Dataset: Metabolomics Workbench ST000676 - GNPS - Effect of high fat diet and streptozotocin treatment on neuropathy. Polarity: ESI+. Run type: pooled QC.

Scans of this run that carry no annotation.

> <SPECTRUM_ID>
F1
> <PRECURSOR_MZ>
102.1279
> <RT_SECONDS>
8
(58.0657,1)
(60.0454,100)
(60.0817,17)
(102.1246,62)

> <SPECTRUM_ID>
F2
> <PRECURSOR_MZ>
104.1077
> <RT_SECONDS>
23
(56.0506,1)
(58.0667,62)
(59.0736,6)
(59.8966,1)
(60.0820,80)
(104.1045,100)

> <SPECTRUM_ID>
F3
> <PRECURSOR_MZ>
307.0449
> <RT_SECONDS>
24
(112.8951,8)
(114.8937,8)
(150.9726,3)
(166.9494,7)
(208.0171,3)
(208.9729,10)
(208.9912,6)
(209.0135,9)
(224.9886,6)
(307.0442,100)

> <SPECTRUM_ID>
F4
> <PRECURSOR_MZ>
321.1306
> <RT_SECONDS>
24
(112.8964,6)
(114.8952,3)
(138.9373,15)
(140.9369,7)
(220.9424,7)
(222.9402,5)
(222.9888,11)
(238.9194,3)
(246.7842,3)
(321.1308,100)

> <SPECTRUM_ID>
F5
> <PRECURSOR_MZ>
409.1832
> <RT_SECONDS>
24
(112.8953,15)
(114.8926,30)
(136.9398,10)
(138.9374,3)
(210.8707,5)
(212.8676,14)
(234.9185,5)
(308.8492,10)
(310.8466,69)
(409.1834,100)

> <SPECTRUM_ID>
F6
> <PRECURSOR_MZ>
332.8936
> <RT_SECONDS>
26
(136.9398,100)
(234.9168,70)
(332.8940,31)

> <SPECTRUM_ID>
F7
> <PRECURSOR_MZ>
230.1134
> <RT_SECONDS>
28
(113.0590,2)
(119.0909,3)
(121.1031,3)
(137.0978,6)
(177.1271,6)
(195.1074,3)
(195.1352,17)
(213.1035,2)
(213.1479,12)
(230.1160,100)

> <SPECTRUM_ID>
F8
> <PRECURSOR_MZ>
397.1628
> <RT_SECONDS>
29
(267.0968,8)
(298.9236,6)
(299.0137,6)
(299.1242,3)
(299.1309,3)
(315.0824,7)
(337.0705,7)
(352.8949,3)
(380.3062,3)
(397.1653,100)

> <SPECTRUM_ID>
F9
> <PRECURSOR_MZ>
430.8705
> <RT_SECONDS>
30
(133.0647,12)
(136.9408,67)
(234.9182,89)
(300.1302,10)
(327.1483,12)
(328.1522,24)
(332.8931,100)
(342.1710,18)
(414.1891,23)
(430.8766,33)

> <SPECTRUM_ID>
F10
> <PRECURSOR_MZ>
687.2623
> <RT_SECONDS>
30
(300.9474,1)
(409.1629,13)
(425.1354,13)
(426.1303,1)
(427.1304,1)
(437.1863,1)
(453.1646,1)
(454.1717,1)
(627.0602,1)
(687.2606,100)

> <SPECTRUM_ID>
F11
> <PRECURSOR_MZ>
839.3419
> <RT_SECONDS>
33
(425.1355,41)
(453.1660,100)
(839.3398,13)

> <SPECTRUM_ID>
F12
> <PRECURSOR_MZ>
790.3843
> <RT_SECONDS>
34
(105.0718,2)
(267.1198,4)
(387.1808,48)
(404.2075,30)
(414.2149,86)
(415.2167,100)
(453.1684,3)
(454.1727,2)
(605.5501,42)
(790.3882,8)

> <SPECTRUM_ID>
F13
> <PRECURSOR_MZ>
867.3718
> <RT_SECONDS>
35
(451.7278,3)
(453.1667,100)
(454.0569,3)
(454.2517,1)
(454.3944,4)
(454.7267,2)
(454.8822,17)
(867.3713,14)

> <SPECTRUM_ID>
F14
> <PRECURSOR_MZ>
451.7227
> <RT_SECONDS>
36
(229.0068,26)
(435.1481,9)
(435.1695,100)

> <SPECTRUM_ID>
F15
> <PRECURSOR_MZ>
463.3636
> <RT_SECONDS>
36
(88.1130,18)
(342.0163,1)
(376.2644,3)
(407.0960,1)
(418.2271,1)
(446.2372,1)
(463.3660,100)

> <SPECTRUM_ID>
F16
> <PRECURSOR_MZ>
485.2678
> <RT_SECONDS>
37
(71.0618,30)
(89.0599,1)
(283.1786,3)
(284.1701,3)
(425.1315,7)
(468.1835,1)
(468.2019,2)
(468.3620,4)
(483.5911,1)
(485.2659,100)

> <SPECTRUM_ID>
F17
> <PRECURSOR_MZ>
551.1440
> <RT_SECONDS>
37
(453.1674,100)
(491.1396,2)
(551.1423,15)

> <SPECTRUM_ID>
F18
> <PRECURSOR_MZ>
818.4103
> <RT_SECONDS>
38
(119.0853,11)
(135.0807,3)
(267.1236,2)
(281.1378,6)
(387.1805,29)
(397.2061,2)
(404.2062,14)
(415.2118,100)
(432.2376,51)
(818.4098,33)

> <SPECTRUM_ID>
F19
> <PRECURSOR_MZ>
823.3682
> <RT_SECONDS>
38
(409.1610,21)
(437.1935,100)
(453.1695,4)
(823.3712,34)

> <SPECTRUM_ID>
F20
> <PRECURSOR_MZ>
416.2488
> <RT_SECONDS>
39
(91.0553,3)
(107.0858,3)
(119.0856,100)
(120.0890,69)
(133.0647,3)
(135.0806,12)
(136.0840,7)
(281.1394,3)
(282.1411,5)
(398.2064,3)

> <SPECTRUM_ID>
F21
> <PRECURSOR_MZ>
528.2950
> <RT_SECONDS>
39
(119.0851,45)
(133.0862,16)
(135.0804,19)
(281.1398,10)
(327.2017,53)
(415.2082,100)
(454.1626,18)
(468.1246,28)
(493.3707,10)
(511.3839,22)

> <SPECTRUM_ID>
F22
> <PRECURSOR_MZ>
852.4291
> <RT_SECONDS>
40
(437.1937,100)
(438.1978,96)

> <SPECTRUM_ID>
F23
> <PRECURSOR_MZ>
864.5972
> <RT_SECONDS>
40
(415.2098,68)
(415.2272,30)
(416.2186,100)
(417.2169,63)
(432.2122,34)
(432.2327,22)
(433.2388,69)
(449.2418,27)
(451.1457,41)
(453.1676,65)

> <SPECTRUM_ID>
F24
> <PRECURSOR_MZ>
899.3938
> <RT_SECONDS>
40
(453.1668,100)
(485.1901,48)
(485.2588,3)
(513.1749,3)
(839.3215,1)
(899.3950,32)

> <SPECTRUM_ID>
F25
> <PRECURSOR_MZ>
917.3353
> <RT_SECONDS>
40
(453.1670,22)
(503.1366,100)
(917.3364,32)

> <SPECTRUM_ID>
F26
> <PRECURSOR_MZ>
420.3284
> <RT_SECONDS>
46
(133.0889,7)
(135.1159,23)
(151.0945,10)
(153.1263,7)
(191.1778,26)
(195.1231,47)
(341.2623,10)
(385.3541,5)
(411.7895,5)
(420.3342,100)

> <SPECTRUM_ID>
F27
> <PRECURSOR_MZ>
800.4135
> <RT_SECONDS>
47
(119.0849,8)
(135.0811,3)
(281.1406,7)
(313.1233,9)
(369.1831,47)
(386.2083,25)
(397.1913,2)
(415.2115,100)
(432.2393,29)
(800.4153,34)

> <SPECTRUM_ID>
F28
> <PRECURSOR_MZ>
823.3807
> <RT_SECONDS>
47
(409.1724,18)
(437.1937,100)
(453.1668,2)
(455.1667,2)
(823.3806,50)

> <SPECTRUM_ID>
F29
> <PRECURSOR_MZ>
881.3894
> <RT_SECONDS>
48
(437.1978,1)
(453.1680,26)
(467.1835,100)
(881.3856,25)

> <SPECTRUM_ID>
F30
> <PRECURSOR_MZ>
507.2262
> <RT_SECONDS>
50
(175.0149,6)
(300.2773,10)
(331.1312,16)
(377.0925,11)
(387.1956,9)
(395.0970,24)
(433.1552,7)
(451.1630,100)
(486.4230,4)
(507.2287,14)
